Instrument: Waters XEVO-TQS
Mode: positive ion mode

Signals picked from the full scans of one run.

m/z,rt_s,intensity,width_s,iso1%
321.526,244,3.4e6,28,-
279.152,247,5.0e6,32,-
205.287,247,4.5e6,22,-
185.188,247,3.7e6,44,-
414.722,247,3.6e6,28,-
282.033,250,5.2e6,35,-
97.945,253,7.8e6,41,-
184.164,253,7.4e6,47,-
140.574,253,6.4e6,51,-
278.768,253,6.0e6,57,-
154.656,253,6.0e6,41,-
97.625,253,5.9e6,60,-
278.704,253,5.1e6,54,-
143.967,253,5.0e6,54,-
278.960,253,4.7e6,63,-
140.510,253,4.7e6,47,-
281.905,253,4.4e6,47,-
281.008,253,4.2e6,25,-
166.754,256,8.2e6,38,-
140.766,256,8.1e6,51,-
338.296,256,8.0e6,25,-
159.649,256,8.0e6,19,-
159.713,256,8.0e6,28,-
362.747,256,8.0e6,19,-
141.022,256,7.9e6,54,-
158.497,256,7.9e6,38,-
362.875,256,7.9e6,9,-
362.555,256,7.8e6,16,-
140.958,256,7.7e6,60,-
154.976,256,7.6e6,25,-
166.562,256,7.6e6,41,-
184.100,256,7.6e6,44,-
154.912,256,7.5e6,38,-
143.775,256,7.5e6,35,-
208.551,256,7.4e6,25,-
166.626,256,7.4e6,44,-
181.539,256,7.3e6,28,-
184.036,256,7.3e6,54,-
140.638,256,7.3e6,47,-
180.387,256,7.2e6,32,-
143.903,256,7.1e6,57,-
183.716,256,7.1e6,51,-
362.683,256,7.1e6,28,-
420.610,256,7.0e6,25,-
298.163,256,7.0e6,44,-
204.390,256,7.0e6,25,-
143.839,256,7.0e6,35,-
154.848,256,6.9e6,35,-
362.619,256,6.8e6,25,-
155.040,256,6.8e6,44,-
208.615,256,6.8e6,25,-
200.742,256,6.8e6,41,-
362.811,256,6.7e6,22,-
160.289,256,6.7e6,16,-
98.841,256,6.7e6,38,-
420.867,256,6.7e6,28,-
99.097,256,6.6e6,38,-
207.207,256,6.6e6,38,-
160.225,256,6.5e6,32,-
166.306,256,6.5e6,32,-
420.738,256,6.5e6,19,-
98.969,256,6.5e6,35,-
209.127,256,6.4e6,28,-
155.104,256,6.4e6,35,-
104.986,256,6.4e6,16,-
257.197,256,6.3e6,38,-
420.802,256,6.3e6,25,-
321.590,256,6.3e6,22,-
321.718,256,6.1e6,25,-
98.777,256,6.1e6,28,-
141.214,256,6.0e6,57,-
321.846,256,6.0e6,51,-
183.588,256,5.9e6,44,-
154.784,256,5.9e6,44,-
420.418,256,5.8e6,19,-
141.150,256,5.8e6,54,-
143.583,256,5.8e6,44,-
321.910,256,5.8e6,25,-
206.439,256,5.8e6,25,-
154.720,256,5.8e6,35,-
280.752,256,5.7e6,22,-
321.654,256,5.6e6,22,-
420.674,256,5.6e6,19,-
144.031,256,5.6e6,54,-
323.062,256,5.5e6,16,-
184.228,256,5.5e6,38,-
420.930,256,5.5e6,19,-
361.019,256,5.5e6,32,-
420.482,256,5.5e6,22,-
339.192,256,5.4e6,19,-
183.524,256,5.4e6,38,-
278.832,256,5.4e6,51,-
143.647,256,5.3e6,44,-
282.865,256,5.3e6,38,-
123.484,256,5.3e6,51,-
98.905,256,5.3e6,41,-
168.290,256,5.3e6,22,-
157.408,256,5.2e6,60,-
279.024,256,5.1e6,41,-
360.443,256,5.1e6,22,-
280.944,256,5.0e6,28,-
278.640,256,5.0e6,51,-
119.131,256,5.0e6,60,-
144.095,256,5.0e6,44,-
322.806,256,5.0e6,32,-
126.108,256,5.0e6,32,-
208.487,256,4.9e6,28,-
280.624,256,4.9e6,16,-
200.358,256,4.9e6,44,-
98.585,256,4.8e6,25,-
360.507,256,4.8e6,19,-
280.880,256,4.7e6,22,-
174.883,256,4.7e6,19,-
321.782,256,4.7e6,32,-
143.519,256,4.7e6,38,-
279.088,256,4.7e6,79,-
158.433,256,4.5e6,28,-
360.763,256,4.4e6,22,-
360.827,256,4.2e6,28,-
282.097,256,4.1e6,22,-
414.850,256,4.1e6,22,-
322.934,256,4.0e6,32,-
200.934,259,8.2e6,22,-
200.870,259,8.2e6,35,-
160.161,259,8.0e6,22,-
247.084,259,7.9e6,16,-
200.998,259,7.8e6,38,-
199.398,259,6.8e6,44,-
142.110,259,6.8e6,16,-
200.678,259,6.7e6,38,-
200.806,259,6.7e6,44,-
262.318,259,6.6e6,19,-
201.062,259,6.3e6,51,-
200.550,259,6.2e6,44,-
141.470,259,6.1e6,38,-
201.126,259,6.0e6,35,-
420.995,259,5.8e6,25,-
278.896,259,5.7e6,35,-
141.534,259,5.6e6,47,-
200.614,259,5.4e6,51,-
174.755,259,5.2e6,44,-
322.870,259,5.0e6,19,-
263.278,259,5.0e6,25,-
159.585,259,4.9e6,25,-
201.190,259,4.8e6,51,-
164.449,259,4.8e6,35,-
184.996,259,4.8e6,47,-
322.742,259,4.3e6,32,-
184.740,259,4.1e6,47,-
281.840,259,4.0e6,35,-
422.275,266,4.1e6,94,-
332.535,266,3.9e6,28,-
359.995,266,3.2e6,61,-
162.081,266,2.7e6,41,-
359.867,269,2.4e6,62,-
358.971,275,3.5e6,94,-
303.795,275,2.5e6,49,-
304.179,278,3.1e6,38,-
279.216,278,2.2e6,38,-
492.620,278,1.8e6,32,-
161.633,278,1.6e6,65,-
422.211,282,4.3e6,113,-
395.711,282,2.7e6,69,-
360.187,282,2.7e6,78,-
180.067,282,2.0e6,35,-
359.803,285,2.4e6,38,-
390.847,285,1.3e6,16,-
421.571,288,3.3e6,65,-
395.455,288,2.9e6,56,-
395.967,288,2.6e6,94,-
358.458,288,2.1e6,72,-
563.861,288,2.0e6,19,-
438.917,288,1.5e6,42,-
564.181,291,2.4e6,32,-
336.824,291,1.6e6,84,-
161.569,291,1.4e6,28,-
408.129,291,1.3e6,40,-
385.982,294,1.5e6,25,-
421.763,297,5.0e6,116,-
422.403,297,3.8e6,33,-
422.339,297,3.6e6,65,-
358.778,297,3.5e6,75,-
395.391,297,3.4e6,100,-
492.940,297,2.4e6,81,-
430.084,297,2.4e6,22,-
563.733,297,1.6e6,53,-
395.199,301,7.1e6,103,-
421.827,301,6.5e6,72,-
348.281,301,4.7e6,23,-
466.184,301,4.4e6,47,-
466.056,301,4.1e6,43,-
466.120,301,3.9e6,78,-
358.906,301,3.2e6,100,-
359.099,301,3.1e6,26,-
358.842,301,3.0e6,103,-
465.544,301,3.0e6,88,-
358.714,301,2.9e6,97,-
465.736,301,2.8e6,141,-
492.748,301,2.6e6,81,-
396.159,301,2.2e6,62,-
564.053,301,2.1e6,26,-
361.275,301,2.1e6,30,-
369.916,301,1.9e6,53,-
407.617,301,1.8e6,17,-
348.729,301,1.8e6,34,-
149.919,301,1.6e6,25,-
394.943,304,7.3e6,138,-
422.083,304,4.8e6,103,-
136.222,304,3.8e6,20,-
465.992,304,3.5e6,135,-
361.147,304,3.4e6,23,-
360.955,304,3.3e6,23,-
360.699,304,3.3e6,26,-
135.582,304,3.1e6,45,-
360.571,304,3.1e6,23,-
348.857,304,2.9e6,20,-
348.665,304,2.3e6,23,-
369.980,304,2.3e6,31,-
370.044,304,2.0e6,28,-
348.921,304,1.9e6,34,-
349.113,304,1.9e6,26,-
345.977,304,1.8e6,56,-
348.985,304,1.7e6,53,-
345.785,304,1.7e6,62,-
438.789,304,1.6e6,23,-
349.049,304,1.6e6,31,-
345.849,304,1.6e6,40,-
369.852,304,1.4e6,50,-
439.045,304,1.2e6,20,-
395.135,307,7.9e6,100,-
347.449,307,7.7e6,20,-
394.815,307,7.4e6,94,-
347.385,307,6.2e6,26,-
135.966,307,5.9e6,17,-
135.710,307,5.8e6,14,-
344.889,307,5.5e6,14,-
135.774,307,5.3e6,30,-
344.825,307,5.2e6,14,-
422.019,307,5.2e6,84,-
246.764,307,5.1e6,17,-
136.094,307,4.8e6,17,-
344.761,307,4.6e6,20,-
345.081,307,4.5e6,14,-
394.495,307,4.4e6,97,-
360.891,307,4.4e6,20,-
135.902,307,4.1e6,31,-
344.697,307,4.0e6,14,-
136.030,307,3.9e6,30,-
345.145,307,3.9e6,20,-
361.083,307,3.8e6,33,-
136.158,307,3.6e6,30,-
344.953,307,3.6e6,20,-
135.646,307,3.5e6,23,-
465.800,307,3.5e6,84,-
135.838,307,3.2e6,31,-
493.132,307,3.2e6,69,-
360.635,307,3.2e6,33,-
493.004,307,2.9e6,59,-
421.507,307,2.8e6,72,-
136.286,307,2.8e6,26,-
344.505,307,2.8e6,20,-
396.223,307,2.7e6,59,-
344.569,307,2.6e6,26,-
344.441,307,2.6e6,37,-
361.211,307,2.4e6,46,-
348.793,307,2.4e6,17,-
395.839,307,2.2e6,53,-
347.321,307,2.2e6,30,-
395.519,307,2.2e6,50,-
246.636,307,2.1e6,50,-
135.518,307,2.1e6,28,-
492.556,307,2.0e6,81,-
369.788,307,2.0e6,17,-
246.572,307,2.0e6,23,-
438.725,307,1.9e6,17,-
336.888,307,1.9e6,97,-
345.721,307,1.9e6,53,-
348.601,307,1.9e6,34,-
407.681,307,1.9e6,36,-
564.117,307,1.8e6,36,-
422.467,307,1.7e6,110,-
363.835,307,1.7e6,23,-
346.041,307,1.7e6,37,-
118.875,307,1.6e6,26,-
394.623,310,6.8e6,78,-
345.273,310,4.4e6,20,-
465.864,310,3.8e6,94,-
465.928,310,3.7e6,119,-
345.209,310,3.3e6,17,-
493.260,310,3.2e6,31,-
466.248,310,3.1e6,59,-
492.876,310,2.7e6,72,-
394.431,310,2.6e6,84,-
422.723,310,2.5e6,78,-
563.797,310,2.2e6,36,-
395.903,310,2.1e6,69,-
369.596,310,2.0e6,37,-
348.537,310,2.0e6,34,-
345.913,310,1.9e6,31,-
670.691,310,1.7e6,21,-
422.979,310,1.7e6,91,-
369.660,310,1.7e6,23,-
563.925,310,1.5e6,40,-
369.724,310,1.5e6,34,-
407.937,310,1.4e6,28,-
467.208,310,1.4e6,113,-
369.532,310,1.3e6,31,-
363.707,310,1.3e6,20,-
394.687,314,7.5e6,167,-
394.751,314,7.4e6,72,-
395.007,314,7.1e6,126,-
394.559,314,4.9e6,129,-
395.327,314,4.6e6,53,-
465.672,314,3.1e6,40,-
493.068,314,2.9e6,47,-
396.031,314,2.5e6,75,-
422.915,314,2.5e6,59,-
465.480,314,2.5e6,43,-
430.020,314,2.3e6,91,-
429.764,314,2.2e6,94,-
395.647,314,2.0e6,91,-
346.105,314,2.0e6,20,-
408.193,314,1.5e6,47,-
345.593,314,1.3e6,31,-
363.643,314,1.2e6,24,-
436.741,314,1.2e6,23,-
395.071,317,6.6e6,100,-
422.147,317,4.9e6,94,-
395.775,317,2.6e6,81,-
178.851,317,2.0e6,45,-
385.918,317,1.7e6,14,-
408.961,317,1.5e6,34,-
423.043,317,1.4e6,62,-
421.891,321,4.8e6,103,-
359.163,321,3.0e6,84,-
429.892,321,2.6e6,59,-
358.522,321,2.4e6,122,-
396.095,321,2.3e6,62,-
179.043,321,1.9e6,58,-
436.677,321,1.5e6,31,-
336.632,321,1.3e6,26,-
370.812,321,1.1e6,26,-
489.675,321,1.0e6,23,-
394.879,324,6.9e6,132,-
395.263,324,5.7e6,94,-
421.699,324,4.1e6,100,-
465.608,324,3.3e6,110,-
278.704,324,2.7e6,17,-
337.144,324,2.0e6,62,-
423.107,324,1.9e6,43,-
395.583,324,1.9e6,119,-
409.025,324,1.8e6,61,-
429.508,324,1.7e6,94,-
178.723,324,1.7e6,55,-
385.790,324,1.5e6,65,-
500.941,324,1.5e6,93,-
423.171,324,1.5e6,49,-
493.324,324,1.4e6,88,-
456.839,324,1.3e6,26,-
430.340,324,1.2e6,45,-
407.553,324,1.1e6,59,-
492.684,328,2.6e6,59,-
421.443,328,2.3e6,129,-
466.312,328,2.2e6,91,-
337.208,328,1.7e6,23,-
144.671,328,1.6e6,21,-
278.512,328,1.4e6,30,-
429.444,328,1.1e6,30,-
358.650,331,2.9e6,119,-
500.621,331,1.6e6,45,-
179.171,331,1.5e6,61,-
421.379,331,1.4e6,31,-
304.948,331,1.2e6,42,-
429.572,334,1.9e6,94,-
422.787,334,1.8e6,39,-
500.813,334,1.5e6,68,-
374.909,334,1.4e6,36,-
375.037,334,1.2e6,32,-
431.620,334,1.1e6,22,-
374.652,334,1.0e6,23,-
359.034,338,3.3e6,107,-
359.227,338,3.2e6,34,-
422.531,338,3.1e6,36,-
501.005,338,2.7e6,52,-
422.851,338,2.3e6,56,-
429.636,338,2.2e6,65,-
359.291,338,2.1e6,39,-
178.787,338,2.0e6,35,-
278.832,338,1.8e6,104,-
438.981,338,1.6e6,80,-
144.991,338,1.3e6,16,-
303.859,338,1.3e6,19,-
402.816,338,1.2e6,25,-
161.569,338,1.0e6,19,-
358.394,341,2.4e6,53,-
337.080,341,1.7e6,45,-
396.287,341,1.6e6,90,-
336.696,341,1.2e6,22,-
435.908,341,1.2e6,36,-
500.685,341,1.2e6,76,-
